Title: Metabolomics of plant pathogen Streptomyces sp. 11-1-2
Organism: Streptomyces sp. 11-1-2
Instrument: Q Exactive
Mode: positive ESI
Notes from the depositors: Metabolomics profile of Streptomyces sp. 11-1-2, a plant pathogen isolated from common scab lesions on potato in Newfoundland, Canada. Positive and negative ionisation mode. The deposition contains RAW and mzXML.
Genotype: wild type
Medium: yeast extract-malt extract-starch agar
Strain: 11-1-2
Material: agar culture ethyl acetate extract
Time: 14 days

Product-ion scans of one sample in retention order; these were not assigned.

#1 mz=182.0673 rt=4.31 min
138.0552 [4]
148.0393 [47]
166.0499 [100]

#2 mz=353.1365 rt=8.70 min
81.0705 [74]
86.0970 [53]
91.0548 [39]
93.0704 [56]
95.0496 [48]
95.0861 [59]
97.0653 [39]
105.0703 [55]
107.0859 [59]
109.1016 [45]
111.0444 [45]
119.0859 [64]
121.1014 [56]
122.0605 [44]
123.0806 [65]
127.1119 [71]
133.1014 [45]
135.0804 [42]
158.0631 [56]
244.1331 [100]
317.2122 [46]
335.1837 [50]

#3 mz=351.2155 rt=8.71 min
79.0549 [55]
81.0705 [88]
91.0548 [53]
93.0704 [75]
95.0497 [94]
95.0860 [66]
105.0702 [76]
107.0859 [94]
109.0652 [60]
109.1015 [50]
119.0857 [76]
121.0651 [56]
121.1015 [56]
123.0805 [57]
133.1013 [57]
135.0806 [62]
145.1012 [55]
149.0961 [47]
158.1177 [100]
161.0959 [47]
163.1116 [47]
315.1948 [55]

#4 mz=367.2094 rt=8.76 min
70.0659 [100]
79.0549 [58]
81.0705 [96]
86.0970 [92]
91.0547 [64]
93.0704 [73]
95.0496 [66]
95.0860 [71]
97.0653 [51]
105.0703 [87]
107.0859 [90]
109.0652 [51]
119.0858 [71]
121.0649 [55]
123.0807 [46]
135.0806 [51]
145.1015 [46]
195.0912 [68]
213.1237 [52]
253.9988 [48]
315.1945 [46]
351.2154 [65]

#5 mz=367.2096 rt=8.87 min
81.0705 [84]
91.0548 [47]
93.0704 [71]
95.0497 [76]
95.0860 [66]
105.0703 [88]
107.0859 [88]
109.0651 [52]
119.0858 [87]
121.1014 [53]
123.0806 [100]
125.0963 [84]
131.0857 [47]
133.1013 [53]
135.0805 [50]
145.1011 [66]
149.0961 [62]
163.1118 [64]
191.1064 [50]
315.1954 [69]
333.2059 [100]
351.2158 [77]

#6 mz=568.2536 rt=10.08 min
75.0447 [94]
91.0547 [51]
93.0703 [51]
95.0861 [43]
105.0702 [83]
107.0859 [100]
119.0858 [77]
131.0857 [52]
133.1013 [62]
157.1012 [45]
159.0806 [49]
159.1168 [94]
172.0881 [43]
173.0960 [79]
175.1117 [77]
187.1118 [51]
202.0497 [79]
248.0552 [86]
250.0705 [85]
258.0758 [56]
274.1074 [67]
288.1228 [69]
